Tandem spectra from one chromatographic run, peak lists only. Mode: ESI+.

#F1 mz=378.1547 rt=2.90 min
# m/z (Th);Height
305.113;13
315.133;17
318.137;13
319.129;37
329.113;15
333.145;41
335.163;13
343.128;17
346.132;17
347.125;49
347.162;31
360.145;32
361.103;22
361.141;100
361.178;44

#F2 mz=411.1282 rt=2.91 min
# m/z (Th);Height
320.115;33
334.092;36
334.126;41
348.110;39
348.147;46
352.100;42
352.141;40
362.085;28
362.121;42
366.116;54
366.152;44
376.141;57
376.177;33
380.089;42
380.133;61
394.104;50
394.146;89
394.191;100

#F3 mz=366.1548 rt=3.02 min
# m/z (Th);Height
289.119;12
293.112;7
303.132;6
307.095;7
307.129;17
317.111;9
321.109;6
321.145;17
331.132;9
334.127;9
335.124;38
335.161;9
348.145;12
348.180;7
349.104;9
349.140;49
349.178;21
366.156;100

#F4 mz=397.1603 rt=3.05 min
# m/z (Th);Height
292.118;31
306.098;34
306.133;25
320.113;52
324.108;34
334.129;51
338.124;56
348.109;55
348.145;22
352.140;51
352.177;24
362.125;47
366.120;95
366.161;27
380.135;100
380.174;81
380.208;25
397.161;41

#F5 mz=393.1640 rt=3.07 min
# m/z (Th);Height
315.135;3
319.131;4
329.146;3
333.109;3
333.147;7
343.131;3
347.125;4
347.162;6
349.176;2
357.141;3
361.104;4
361.142;10
375.119;7
375.158;16
375.193;2
393.168;100

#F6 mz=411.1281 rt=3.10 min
# m/z (Th);Height
320.113;28
334.092;35
334.128;40
338.123;27
348.107;33
348.146;37
352.103;29
352.138;42
362.124;51
366.114;46
366.154;42
376.139;48
377.119;26
380.090;38
380.133;75
394.112;34
394.147;100
394.185;38

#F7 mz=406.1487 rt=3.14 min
# m/z (Th);Height
329.113;15
333.144;18
343.128;22
345.143;14
347.123;42
347.159;18
357.108;20
357.144;14
361.139;40
361.177;21
363.151;15
363.192;14
371.159;15
375.116;44
375.157;45
389.131;86
389.172;83
406.149;100

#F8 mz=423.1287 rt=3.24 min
# m/z (Th);Height
332.114;14
346.093;18
346.131;22
350.126;15
360.143;21
364.138;30
374.120;20
378.119;16
378.153;24
388.137;21
391.151;12
392.130;40
392.182;16
405.168;16
406.112;15
406.144;49
406.195;34
423.129;100

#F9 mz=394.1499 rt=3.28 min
# m/z (Th);Height
317.114;14
317.150;13
321.109;13
321.146;19
331.128;22
335.123;33
335.161;20
345.109;15
345.145;21
349.140;38
359.122;15
363.119;46
363.156;54
376.139;14
376.178;20
377.134;55
377.174;67
394.150;100

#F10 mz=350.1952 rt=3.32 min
# m/z (Th);Height
244.096;1
258.111;1
262.106;1
272.090;2
276.122;2
286.106;2
290.103;4
290.136;2
304.118;5
304.154;3
314.140;1
318.098;4
318.136;4
322.129;2
332.114;7
332.150;9
332.186;3
350.197;100

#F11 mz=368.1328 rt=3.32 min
# m/z (Th);Height
290.101;28
290.137;17
294.135;15
304.120;24
308.114;35
318.098;24
318.134;16
322.129;35
322.165;20
332.113;16
332.148;17
336.109;47
336.145;24
349.142;16
350.122;68
350.160;56
350.197;30
368.136;100

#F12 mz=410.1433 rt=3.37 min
# m/z (Th);Height
319.130;24
333.110;27
333.146;26
337.139;34
347.127;28
350.160;22
351.119;46
351.156;32
361.140;44
365.141;34
365.176;44
378.158;30
379.111;43
379.153;76
392.171;26
393.130;24
393.169;100
393.215;33

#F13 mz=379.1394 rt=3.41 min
# m/z (Th);Height
243.890;20
314.101;26
314.137;25
318.169;26
319.126;62
319.168;33
332.111;20
332.150;35
333.144;41
335.195;32
346.130;64
346.164;43
347.125;94
347.161;64
360.142;84
360.179;52
361.143;100
361.176;95

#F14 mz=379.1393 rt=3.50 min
# m/z (Th);Height
214.759;22
258.112;23
318.097;24
318.169;41
319.130;31
328.115;26
329.150;22
332.150;36
332.185;32
333.145;42
346.128;62
347.123;78
347.160;60
360.104;24
360.145;87
360.180;78
361.139;100
361.177;87

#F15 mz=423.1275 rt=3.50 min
# m/z (Th);Height
63.962;4
73.959;4
84.000;4
220.837;5
264.125;4
265.119;4
363.156;9
373.138;5
377.173;9
386.044;5
391.147;17
405.166;24
405.207;11
416.296;4
423.128;100

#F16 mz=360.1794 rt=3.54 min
# m/z (Th);Height
300.084;1
300.119;1
314.104;1
314.141;1
328.123;1
332.155;1
342.136;2
342.173;1
360.182;100

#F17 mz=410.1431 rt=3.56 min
# m/z (Th);Height
318.135;34
332.115;48
332.150;32
336.146;29
346.130;30
350.123;51
350.162;31
360.109;32
363.160;30
364.138;61
364.168;45
378.121;77
378.159;68
391.189;29
392.127;85
392.173;100
392.215;52
410.144;60

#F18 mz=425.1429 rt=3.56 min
# m/z (Th);Height
332.151;10
343.061;6
346.130;5
347.125;8
360.180;6
364.140;13
374.122;6
378.154;9
378.194;10
392.137;18
392.173;10
393.130;8
393.169;8
406.142;26
406.193;19
407.141;14
407.187;23
425.138;100

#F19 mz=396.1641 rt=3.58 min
# m/z (Th);Height
291.134;20
305.115;17
319.129;42
323.126;37
333.111;17
333.146;18
336.145;18
337.141;60
347.125;35
351.160;34
361.139;17
364.144;18
365.137;100
365.172;22
378.191;21
379.154;88
379.191;36
396.167;51

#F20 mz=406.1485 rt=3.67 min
# m/z (Th);Height
375.154;77
389.171;96
406.145;100

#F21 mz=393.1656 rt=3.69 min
# m/z (Th);Height
334.130;18
348.144;23
362.119;26
362.164;17
376.140;35
376.178;24
376.219;16
393.164;100

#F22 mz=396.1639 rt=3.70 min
# m/z (Th);Height
319.131;38
323.128;47
323.164;25
333.147;38
337.142;63
347.127;37
351.158;48
361.142;23
365.138;83
365.175;35
378.155;33
378.193;25
379.153;100
379.193;52
396.158;91

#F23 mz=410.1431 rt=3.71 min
# m/z (Th);Height
304.118;27
333.145;28
337.141;39
347.163;27
350.163;27
351.121;34
351.160;37
361.142;37
365.172;37
378.117;36
378.157;47
379.153;100
392.135;38
392.171;64
392.209;51
393.166;74
393.206;37
410.144;49

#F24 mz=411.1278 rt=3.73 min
# m/z (Th);Height
316.117;34
320.111;41
334.128;67
334.164;21
338.121;35
344.112;21
348.105;21
348.143;44
352.139;56
362.123;63
362.159;24
366.154;39
376.136;25
380.131;100
380.177;26
394.146;71
394.189;53
411.124;100

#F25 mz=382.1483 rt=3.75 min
# m/z (Th);Height
170.080;19
309.110;17
309.145;17
319.122;18
322.129;29
323.125;40
323.161;18
333.107;25
337.141;36
350.117;28
350.156;31
351.124;54
351.154;47
364.137;27
364.176;24
365.140;42
365.177;47
382.143;100

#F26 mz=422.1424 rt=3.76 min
# m/z (Th);Height
54.027;28
74.975;30
92.861;31
119.873;30
127.128;29
188.018;32
236.844;30
263.984;34
335.196;34
355.131;32
363.118;52
363.157;33
373.136;42
377.129;31
377.172;50
384.715;30
391.151;85
405.164;100

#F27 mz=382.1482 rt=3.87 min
# m/z (Th);Height
304.119;22
308.115;11
309.147;12
322.128;20
322.165;16
323.164;11
332.115;12
336.142;20
337.148;18
350.126;32
350.161;16
351.122;18
351.161;23
364.140;37
364.178;29
365.141;12
365.178;24
382.145;100

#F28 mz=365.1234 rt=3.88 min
# m/z (Th);Height
291.136;7
304.118;4
305.114;5
305.151;11
315.135;5
319.131;6
319.168;7
329.152;4
332.114;4
332.151;5
333.110;9
333.147;33
333.183;4
346.165;5
347.125;11
347.163;23
347.201;5
365.127;100

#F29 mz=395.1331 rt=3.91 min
# m/z (Th);Height
67.902;2
147.033;2
165.841;4
179.117;2
227.818;2
286.765;2
295.141;2
321.148;2
335.126;4
345.146;3
363.120;6
363.153;9
371.055;3
376.179;4
377.133;5
377.174;7
377.211;3
395.127;100

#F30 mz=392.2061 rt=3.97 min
# m/z (Th);Height
115.870;1
186.140;1
286.148;1
314.099;1
316.194;1
332.114;1
332.149;2
346.129;2
346.166;2
348.145;1
360.105;2
360.147;3
360.179;2
373.171;1
374.121;3
374.155;5
374.199;3
392.207;100

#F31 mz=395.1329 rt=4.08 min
# m/z (Th);Height
335.159;49
363.118;69
363.156;100
377.171;76

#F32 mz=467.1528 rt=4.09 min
# m/z (Th);Height
83.994;3
156.102;4
184.067;3
205.082;3
249.126;3
378.126;3
388.141;6
389.133;3
392.135;3
405.153;5
407.144;3
416.135;6
423.164;6
434.151;6
448.162;12
449.146;9
449.198;6
467.149;100

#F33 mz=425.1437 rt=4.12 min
# m/z (Th);Height
65.963;57
75.938;63
76.985;63
80.916;53
88.026;58
94.033;57
98.860;61
123.938;59
170.950;57
208.097;61
230.081;56
313.262;71
365.134;100
365.176;68
379.092;60
392.133;68
393.129;71
406.225;64

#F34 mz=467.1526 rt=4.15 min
# m/z (Th);Height
117.936;3
159.801;4
165.071;3
177.849;3
201.200;3
222.100;3
251.052;4
374.122;3
388.140;6
420.169;6
448.164;9
449.150;7
467.149;100

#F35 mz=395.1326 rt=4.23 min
# m/z (Th);Height
119.048;18
129.923;21
170.829;19
175.914;19
256.046;18
280.294;17
297.918;20
321.147;52
331.131;22
335.127;36
335.161;38
349.131;21
349.179;32
363.120;24
363.156;91
377.128;39
377.174;100

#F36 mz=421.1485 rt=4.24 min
# m/z (Th);Height
361.139;5
389.130;7
389.178;6
403.143;6
403.194;5
421.153;100

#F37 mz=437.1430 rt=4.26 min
# m/z (Th);Height
186.134;2
296.901;3
312.191;1
318.077;2
359.162;2
359.843;2
363.157;2
375.140;3
377.136;3
387.155;2
391.187;3
393.154;2
405.123;4
405.166;5
419.135;3
419.181;6
419.224;2
437.139;100

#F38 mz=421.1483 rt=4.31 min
# m/z (Th);Height
81.900;2
101.935;2
143.939;2
260.244;2
290.817;3
345.323;2
361.143;2
371.120;2
389.172;4
403.143;3
421.151;100

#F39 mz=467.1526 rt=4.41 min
# m/z (Th);Height
59.979;4
62.042;4
102.109;5
167.969;5
198.117;5
260.163;5
287.286;6
398.430;5
448.200;10
467.149;100

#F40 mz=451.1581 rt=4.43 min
# m/z (Th);Height
70.014;2
82.981;2
101.002;2
243.796;2
258.736;2
283.315;2
381.718;2
405.206;2
415.187;2
433.157;4
451.162;100

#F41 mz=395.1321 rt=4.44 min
# m/z (Th);Height
163.036;24
264.012;15
265.971;15
267.053;14
287.063;16
303.132;18
305.748;16
335.127;42
335.163;30
345.152;24
349.145;28
349.177;25
351.142;29
363.121;28
363.156;100
363.192;22
367.158;18
377.178;63

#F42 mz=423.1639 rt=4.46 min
# m/z (Th);Height
83.991;21
119.031;21
143.067;23
154.154;26
272.136;24
278.100;24
331.128;44
345.148;48
349.179;35
361.126;46
363.113;43
363.155;74
377.111;23
379.136;44
391.103;50
391.148;100
405.116;38
405.164;80

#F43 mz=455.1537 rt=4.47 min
# m/z (Th);Height
96.004;3
99.127;3
102.927;3
159.118;3
248.156;3
349.146;5
380.170;4
393.201;3
400.717;4
422.140;4
423.150;6
455.158;100

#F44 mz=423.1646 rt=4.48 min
# m/z (Th);Height
363.160;68
377.175;59
391.150;100
405.161;79

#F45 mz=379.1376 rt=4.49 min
# m/z (Th);Height
114.092;2
139.875;1
169.089;2
180.827;2
187.958;1
234.112;1
245.118;1
305.149;2
319.130;3
319.166;3
346.169;2
347.125;5
347.163;6
361.089;3
361.134;4
361.179;4
361.218;2
379.134;100

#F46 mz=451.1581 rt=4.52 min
# m/z (Th);Height
66.946;2
68.908;2
97.891;2
119.128;1
121.150;2
123.864;2
294.040;2
323.352;2
363.390;2
377.137;2
393.262;2
407.167;3
419.141;3
433.199;5
451.162;100

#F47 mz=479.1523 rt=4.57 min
# m/z (Th);Height
447.132;3
447.180;5
461.145;4
461.190;4
479.147;100

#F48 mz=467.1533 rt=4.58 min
# m/z (Th);Height
57.985;2
66.008;4
68.998;2
91.968;3
125.882;3
145.155;3
157.889;3
177.043;3
184.945;3
192.045;3
336.855;5
339.741;3
435.123;3
438.151;3
452.403;3
467.148;100

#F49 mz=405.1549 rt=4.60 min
# m/z (Th);Height
331.132;4
345.142;9
359.155;3
373.139;6
373.175;5
387.150;6
387.195;4
405.156;100

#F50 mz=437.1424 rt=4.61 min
# m/z (Th);Height
84.118;2
87.053;2
183.822;2
223.098;2
229.885;2
300.986;2
331.127;2
359.115;3
363.116;2
363.155;2
371.695;2
375.138;2
393.154;3
405.122;3
405.168;3
419.131;3
432.001;3
437.137;100

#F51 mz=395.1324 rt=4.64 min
# m/z (Th);Height
233.116;17
243.101;21
245.117;17
289.108;24
317.147;17
321.110;16
321.146;35
331.127;21
333.132;22
335.123;36
335.161;34
345.145;19
349.143;20
349.174;28
363.116;44
363.157;100
377.124;39
377.174;59

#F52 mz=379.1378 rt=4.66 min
# m/z (Th);Height
319.127;4
347.122;6
347.162;5
361.134;4
379.133;100

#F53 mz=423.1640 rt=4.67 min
# m/z (Th);Height
80.960;79
124.957;100
274.106;81
391.144;83

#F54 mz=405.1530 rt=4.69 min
# m/z (Th);Height
112.083;1
204.249;2
299.055;2
299.129;2
327.126;2
331.130;2
345.098;3
345.143;4
345.181;2
359.154;2
361.164;2
369.135;2
373.103;2
373.140;5
373.179;5
387.153;4
387.196;3
405.156;100

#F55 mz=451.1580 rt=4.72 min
# m/z (Th);Height
451.118;31
451.161;100
451.202;14
451.258;12

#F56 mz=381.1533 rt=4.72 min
# m/z (Th);Height
137.060;19
233.115;21
289.112;30
307.131;36
321.151;76
331.136;23
334.168;21
335.162;39
335.196;22
348.144;42
349.144;100
349.178;36
353.141;19
353.178;30
362.162;41
362.199;30
363.156;70
363.198;36

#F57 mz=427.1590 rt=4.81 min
# m/z (Th);Height
61.037;38
66.921;44
87.093;40
97.123;49
103.112;46
164.954;46
310.269;50
352.140;53
367.158;62
381.138;51
382.160;78
391.158;53
394.145;99
395.159;100
409.176;84

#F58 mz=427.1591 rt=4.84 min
# m/z (Th);Height
95.007;40
169.976;41
171.984;43
174.096;41
208.047;42
234.121;60
315.120;42
318.135;43
329.000;59
349.146;73
353.141;87
363.123;43
367.154;88
381.136;81
393.457;40
395.157;100
409.171;96
420.128;45

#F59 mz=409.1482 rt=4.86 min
# m/z (Th);Height
409.107;19
409.144;100
409.250;12

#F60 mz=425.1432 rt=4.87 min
# m/z (Th);Height
54.985;39
154.951;70
173.060;49
229.018;55
238.896;52
241.884;46
351.128;85
363.137;60
393.173;100
407.193;58

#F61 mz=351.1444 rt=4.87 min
# m/z (Th);Height
217.121;10
229.121;9
231.100;14
245.079;10
245.115;25
255.101;9
259.093;13
259.131;12
273.110;25
277.108;11
287.127;22
291.125;24
301.107;10
305.137;24
315.122;11
319.127;39
333.135;24
351.140;100

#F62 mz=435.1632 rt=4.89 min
# m/z (Th);Height
375.153;91
403.148;100

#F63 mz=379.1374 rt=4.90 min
# m/z (Th);Height
201.090;1
231.100;1
255.100;1
273.112;2
287.127;1
289.146;1
301.107;2
305.147;2
319.121;3
319.162;2
333.136;2
335.108;1
335.145;1
347.119;3
347.161;3
361.121;4
361.184;3
379.133;100

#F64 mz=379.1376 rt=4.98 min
# m/z (Th);Height
301.110;2
319.119;4
319.167;3
333.131;3
347.123;3
347.163;6
361.131;3
361.184;3
379.133;100

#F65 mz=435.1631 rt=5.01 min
# m/z (Th);Height
343.121;2
357.135;3
375.152;4
389.166;3
403.152;5
417.154;4
435.168;100

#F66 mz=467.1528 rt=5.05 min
# m/z (Th);Height
86.995;75
94.965;72
101.919;97
146.967;85
186.859;95
205.819;95
241.178;95
367.394;78
378.421;88
449.137;100

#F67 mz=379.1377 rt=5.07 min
# m/z (Th);Height
273.111;2
301.103;3
319.124;3
347.123;3
347.161;4
361.125;4
361.180;3
379.134;100

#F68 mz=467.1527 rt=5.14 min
# m/z (Th);Height
56.044;79
60.000;86
83.959;92
138.996;84
156.027;82
186.134;89
465.259;100

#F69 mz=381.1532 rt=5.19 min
# m/z (Th);Height
229.085;6
231.101;6
247.096;6
257.117;8
261.110;7
271.094;6
275.125;9
285.109;6
289.103;6
303.120;13
307.131;6
317.138;7
321.135;11
331.116;7
335.158;6
349.142;15
363.152;10
381.148;100

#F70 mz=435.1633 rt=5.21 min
# m/z (Th);Height
417.155;4
435.167;100

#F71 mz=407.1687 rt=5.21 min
# m/z (Th);Height
347.118;3
347.159;3
361.169;3
375.157;5
389.124;3
389.166;3
407.172;100

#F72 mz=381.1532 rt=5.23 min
# m/z (Th);Height
243.101;8
247.094;6
257.115;9
259.132;5
261.109;9
271.094;6
275.125;9
285.111;9
289.108;7
303.120;16
317.140;10
321.151;11
331.114;7
335.150;6
349.145;15
353.140;8
363.149;11
381.149;100

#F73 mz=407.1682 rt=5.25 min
# m/z (Th);Height
136.148;1
145.040;1
195.118;1
329.143;3
330.953;2
333.148;2
333.185;2
343.155;2
347.159;4
363.142;5
365.140;2
375.107;4
375.153;7
375.197;2
379.190;2
389.123;5
389.168;4
407.173;100

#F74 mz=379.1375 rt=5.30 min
# m/z (Th);Height
245.116;4
259.095;3
273.109;4
273.148;3
287.087;3
287.125;4
301.108;4
301.143;5
315.160;4
319.115;6
319.161;4
333.134;4
333.170;4
347.121;4
347.164;5
361.123;5
361.168;5
379.133;100

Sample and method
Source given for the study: environmental samples
Mass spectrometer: Q Exactive
Study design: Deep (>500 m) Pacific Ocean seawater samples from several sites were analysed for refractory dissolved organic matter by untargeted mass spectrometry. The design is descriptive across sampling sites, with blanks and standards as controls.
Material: deep seawater dissolved organic matter
Setting: Eastern Tropical North Pacific, deep water (>500 m)
Data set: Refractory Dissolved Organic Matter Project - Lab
